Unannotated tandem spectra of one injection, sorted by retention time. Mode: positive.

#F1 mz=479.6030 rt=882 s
197.087:639 239.149:654 265.169:414 323.203:205 337.198:329 339.169:245 408.378:228 422.177:247 429.415:210 435.424:267 449.332:312 457.323:570 457.769:455 458.333:491 458.784:999 459.345:391 459.743:209 461.388:351

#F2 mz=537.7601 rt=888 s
197.091:162 213.054:99 214.109:26 215.102:21 255.113:999 256.103:175 297.206:27 341.160:27 353.084:21 410.304:30 425.263:136 427.354:86 428.419:41 477.242:22 491.398:263 492.427:75 493.311:30 521.441:19

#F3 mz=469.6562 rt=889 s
184.944:323 237.022:276 283.091:415 300.218:464 300.672:284 317.165:340 328.223:339 329.208:307 337.134:804 339.148:999 373.178:276 385.774:445 406.847:282 412.735:419 413.259:262 419.326:378 451.215:658 453.492:291

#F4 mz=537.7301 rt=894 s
197.062:153 213.110:102 215.068:20 255.106:999 256.103:112 256.255:16 341.147:17 410.156:27 425.244:61 458.055:31 473.286:28 475.203:17 491.292:49 492.375:24 497.200:100 501.553:17 518.281:35 520.370:17

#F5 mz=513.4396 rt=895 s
255.167:694 256.284:570 257.319:177 283.223:448 323.274:282 327.175:999 365.142:321 371.123:205 443.734:152 457.264:272 471.296:275 477.326:651 478.346:146 494.311:233 495.261:435 496.379:266 506.406:190 511.406:463

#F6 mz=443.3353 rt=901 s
261.073:999 265.229:262 287.166:362 306.886:227 311.194:217 313.167:333 315.190:527 337.180:358 371.112:222 388.122:250 391.176:241 395.023:221 403.176:238 407.260:292 412.303:302 425.278:346 426.304:283 435.240:300

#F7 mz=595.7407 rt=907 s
213.087:33 255.117:266 256.141:39 270.788:11 271.122:178 272.134:19 312.281:14 313.155:999 314.167:165 315.090:23 371.240:11 381.241:12 551.161:10

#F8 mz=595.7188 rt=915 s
212.968:12 213.182:14 229.178:15 255.138:294 256.155:40 271.114:138 272.146:31 311.220:13 313.157:999 314.142:139 315.163:14 317.193:50 331.276:12 351.713:21 469.202:16 509.083:18 510.323:38 537.259:25

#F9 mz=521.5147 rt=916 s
239.133:458 270.335:139 298.331:136 330.744:252 386.174:92 437.178:122 438.216:89 439.236:91 461.385:999 462.334:378 463.383:185 475.176:112 476.088:95 477.361:107 501.346:99 502.257:119 503.229:221 512.164:93

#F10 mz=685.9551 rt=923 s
405.142:166 405.286:66 470.178:80 515.359:999 547.240:75 551.272:50 554.178:55 555.303:51 575.459:77 616.804:57 627.401:75 639.308:115 640.378:125 641.377:76 653.116:51 666.383:46 668.487:46 683.451:105

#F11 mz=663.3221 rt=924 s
218.094:12 336.141:26 405.219:52 406.313:19 449.236:17 468.286:11 489.342:206 490.335:53 495.232:392 496.261:213 549.360:31 550.272:23 551.302:977 551.772:26 552.267:343 607.324:999 608.335:243 661.441:12

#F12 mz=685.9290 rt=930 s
196.152:251 240.022:353 344.198:352 371.367:270 429.359:322 459.366:232 465.307:232 478.585:624 489.352:332 515.261:999 554.055:237 606.584:355 628.148:302 640.282:913 641.166:556 648.540:262 651.410:350 665.897:250

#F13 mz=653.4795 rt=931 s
271.160:102 313.175:403 314.222:63 329.145:234 330.102:52 339.206:27 369.187:26 371.217:999 372.224:169 483.288:30 497.277:42 499.218:34 525.265:41 526.208:29 553.307:24 567.281:24 635.438:26 651.405:35

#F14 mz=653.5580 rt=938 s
271.133:130 313.192:425 314.148:69 317.057:31 329.191:226 330.180:59 339.090:45 371.215:999 372.256:131 373.137:39 483.263:33 485.183:38 497.321:62 525.234:49 526.257:41 527.255:31 555.341:48 651.374:41

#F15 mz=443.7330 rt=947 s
261.125:999 315.156:631 330.229:453 337.085:482 339.128:384 343.098:529 359.076:577 385.230:328 387.077:365 387.249:336 403.162:401 409.235:425 421.710:395 425.221:726 425.397:404 426.318:324 427.213:884 433.803:416

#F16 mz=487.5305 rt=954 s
197.112:41 265.139:83 285.055:47 305.096:300 315.147:52 337.124:57 345.177:90 423.240:47 427.198:47 441.317:113 442.301:54 444.065:45 444.526:44 445.263:999 446.162:164 447.166:65 469.773:46 471.280:49

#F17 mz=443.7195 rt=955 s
195.036:141 261.109:711 262.137:173 271.075:281 287.184:187 311.172:159 315.142:327 323.184:133 329.177:219 329.679:129 333.135:179 386.199:134 387.210:184 401.330:195 409.229:317 425.247:526 426.352:164 427.315:999

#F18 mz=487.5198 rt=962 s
246.088:78 246.991:73 265.251:105 305.129:488 315.126:154 339.127:134 429.289:123 441.061:101 441.371:97 444.233:127 445.216:999 445.319:193 446.236:223 447.210:76 467.258:85 471.243:196 476.768:94 485.278:148

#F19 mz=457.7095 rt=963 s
261.087:416 311.240:253 327.182:332 328.179:521 329.162:999 329.693:474 330.218:297 337.178:281 392.736:241 401.292:452 401.725:238 413.350:241 416.311:244 422.294:264 429.301:240 436.811:326 449.340:319 449.773:260

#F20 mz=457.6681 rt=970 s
261.099:491 265.244:339 292.148:254 311.195:263 328.133:487 328.731:315 329.184:999 330.232:460 337.190:336 393.179:264 411.202:258 415.295:430 417.317:433 421.262:435 435.253:276 437.304:307 438.254:278 449.329:861

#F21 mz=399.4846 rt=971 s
146.945:155 212.079:135 217.030:876 240.178:220 256.115:361 287.053:135 298.300:150 299.834:156 311.334:207 325.659:180 327.152:195 328.181:999 328.695:148 359.096:139 375.860:134 377.290:172 380.261:178 381.124:182

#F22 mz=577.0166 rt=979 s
253.125:80 265.151:48 293.116:29 295.116:200 296.209:53 348.866:28 351.272:29 391.225:51 393.195:190 394.128:75 447.225:33 487.276:42 488.288:37 513.617:32 533.122:29 535.395:342 536.352:89 575.349:999

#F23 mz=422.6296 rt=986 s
134.114:712 148.100:189 180.017:60 182.024:58 195.091:287 196.137:139 252.224:72 260.225:80 274.234:98 296.124:174 308.237:55 322.262:155 324.230:95 336.235:999 337.240:443 338.227:165 377.114:214 377.294:73

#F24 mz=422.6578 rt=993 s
120.073:25 134.102:514 135.073:54 148.107:104 162.145:26 195.035:71 210.118:25 238.142:23 274.201:24 296.275:133 322.242:71 336.260:999 337.241:404 338.286:91 350.299:104 351.260:47 377.177:80 378.210:22

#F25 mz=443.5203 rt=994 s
261.090:999 262.078:145 271.090:163 306.783:126 315.167:333 316.077:196 329.193:332 337.160:181 378.113:122 379.173:131 387.312:132 397.247:209 399.106:128 403.233:168 425.153:378 426.231:124 427.177:284 441.344:124

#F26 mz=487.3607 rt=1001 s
244.090:46 265.329:63 305.108:275 306.157:44 315.121:81 354.204:48 429.268:62 440.397:80 441.283:73 443.225:177 445.279:999 446.247:207 446.747:45 447.244:73 465.745:40 466.381:60 468.179:41 471.240:111

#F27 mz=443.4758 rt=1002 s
238.116:182 246.095:234 251.113:167 259.120:214 261.054:999 271.076:328 287.119:216 299.123:155 300.056:207 306.852:190 315.189:322 328.273:209 329.165:193 337.115:361 350.999:196 397.182:243 422.709:166 425.192:459

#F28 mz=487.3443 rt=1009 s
257.022:54 265.199:91 305.147:266 315.166:128 339.123:81 356.180:76 429.244:61 441.229:127 443.171:59 444.420:68 445.240:999 445.716:54 446.046:74 446.294:149 455.357:61 466.274:59 471.249:71 485.310:70

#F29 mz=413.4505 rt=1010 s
171.063:202 191.083:345 217.056:762 269.115:272 276.140:198 285.185:597 290.866:245 301.017:605 302.138:241 325.709:270 336.209:281 355.233:175 367.166:999 368.285:274 368.977:270 369.185:245 384.139:252 395.229:397

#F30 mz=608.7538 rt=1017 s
236.834:164 257.834:178 270.949:208 284.993:299 298.964:285 301.241:237 355.004:967 377.334:194 495.208:178 505.356:398 518.397:184 546.898:246 549.330:347 551.176:409 551.990:230 571.399:306 586.553:180 591.289:999

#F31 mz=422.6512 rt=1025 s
134.064:57 148.150:84 195.104:409 281.045:32 296.154:32 322.286:97 329.183:46 333.232:33 336.263:999 337.231:265 338.238:40 341.143:30 350.276:107 351.281:65 376.659:38 377.235:414 378.027:40 378.321:52

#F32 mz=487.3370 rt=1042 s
265.199:132 305.127:480 306.157:117 315.174:140 339.184:90 345.165:120 388.149:65 431.354:84 441.169:127 443.252:121 444.325:136 445.292:999 446.226:339 447.182:113 456.835:84 469.060:89 469.365:100 485.377:107

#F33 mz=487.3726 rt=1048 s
265.221:63 305.141:413 306.112:51 337.131:56 338.658:93 345.181:54 359.148:53 369.090:58 429.295:89 444.872:106 445.266:999 445.939:54 446.196:129 447.245:100 465.853:57 466.913:103 471.179:60 485.297:87

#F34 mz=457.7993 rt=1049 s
265.152:229 266.138:154 273.025:140 311.132:152 327.162:117 328.166:418 328.697:152 329.184:999 330.216:626 394.241:119 399.220:129 401.218:209 402.239:228 428.890:120 430.801:124 435.185:120 449.408:217 449.848:118

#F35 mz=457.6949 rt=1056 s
261.141:328 265.219:235 300.795:178 301.130:183 306.797:260 311.102:207 328.192:586 329.194:999 329.723:332 330.207:530 337.079:455 339.142:298 401.232:237 408.289:328 422.266:285 429.292:245 449.281:543 449.866:362

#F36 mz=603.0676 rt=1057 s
175.043:182 247.188:532 263.219:468 264.161:410 265.205:999 287.210:317 307.272:148 319.260:228 331.132:195 339.344:153 411.992:177 484.491:159 545.384:274 557.329:190 561.274:257 563.215:172 584.271:150 601.387:186

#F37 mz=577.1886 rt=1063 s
183.099:182 212.111:192 251.148:205 265.145:483 313.230:140 319.196:151 321.296:154 326.123:466 393.109:190 461.279:638 474.154:164 486.594:139 536.662:126 554.998:176 557.308:145 559.352:286 569.987:143 575.353:999

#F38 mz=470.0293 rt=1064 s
181.007:269 299.270:427 301.272:274 327.170:483 328.186:314 329.202:791 335.006:274 337.126:389 339.157:999 340.168:266 413.204:539 420.745:270 427.290:401 433.266:416 434.785:408 435.304:345 441.218:307 452.268:273

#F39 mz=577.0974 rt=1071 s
211.094:243 247.187:274 251.106:420 265.186:238 326.124:467 327.297:290 393.112:222 461.316:873 510.360:196 534.597:265 552.172:265 553.908:222 554.104:230 555.966:270 562.618:339 571.201:220 571.547:240 575.374:999

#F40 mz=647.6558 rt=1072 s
235.061:107 273.078:41 291.095:118 329.135:176 347.152:269 367.131:40 385.218:414 386.209:151 403.192:59 441.297:999 442.293:270 443.250:53 479.220:42 535.303:123 591.377:698 592.349:216 593.262:68 630.330:109

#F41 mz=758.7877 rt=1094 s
588.201:999 612.601:197 658.651:228 660.754:274 665.586:196 666.866:223 698.243:325 711.306:212 712.594:368 713.452:212 716.269:322 734.618:230 738.207:395 739.386:212 740.208:198 740.455:307 741.183:275 742.123:231

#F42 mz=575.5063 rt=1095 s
183.154:322 211.140:595 251.157:565 325.954:280 326.205:827 385.398:229 461.276:999 462.200:233 514.690:268 527.697:338 534.124:272 538.925:315 544.085:236 547.149:241 556.617:267 559.764:229 564.486:279 566.229:234

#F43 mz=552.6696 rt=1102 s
359.839:139 361.918:999 362.906:198 455.266:88 471.684:78 490.695:143 490.989:109 491.336:102 491.759:178 492.095:155 492.338:84 492.676:162 492.932:96 493.422:169 494.278:108 494.701:82 523.432:86 523.806:88

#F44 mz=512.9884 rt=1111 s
437.292:577 473.666:595 484.721:627 487.302:565 489.940:798 490.787:689 491.190:872 491.502:666 491.778:858 492.125:869 492.561:999 492.953:677 493.795:547 494.873:872 503.943:573 505.476:486 507.119:541 510.847:482

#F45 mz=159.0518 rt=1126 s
100.025:107 114.965:999 134.079:114 139.939:231 141.919:664 148.928:203 149.899:763

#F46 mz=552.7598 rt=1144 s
336.663:397 361.849:677 425.428:321 460.022:420 475.425:331 479.740:355 492.242:319 493.503:420 499.247:537 501.384:600 507.086:335 510.993:632 525.272:307 527.811:346 527.978:450 530.774:285 537.319:999 545.178:798

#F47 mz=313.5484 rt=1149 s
103.131:378 109.069:999 123.108:730 137.014:209 138.081:320 172.147:207 174.084:327 191.178:250 239.181:596 247.772:190 253.991:390 257.109:612 267.173:408 272.772:211 278.335:326 285.209:181 293.772:217 296.158:192

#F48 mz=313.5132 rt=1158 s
103.075:521 111.113:693 137.003:233 145.172:238 155.147:290 221.167:798 239.023:411 239.218:233 248.804:261 253.022:186 257.119:999 258.209:442 291.366:309 291.990:195 292.864:614 296.171:681 300.866:522 311.880:650

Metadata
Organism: Fungi
Mass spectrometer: amaZon X
Preparation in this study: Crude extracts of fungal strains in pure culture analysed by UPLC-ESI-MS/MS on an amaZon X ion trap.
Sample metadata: material: crude extract of pure fungal culture; setting: root endosphere isolate; method: UPLC-ESI-MS/MS, amaZon X
Data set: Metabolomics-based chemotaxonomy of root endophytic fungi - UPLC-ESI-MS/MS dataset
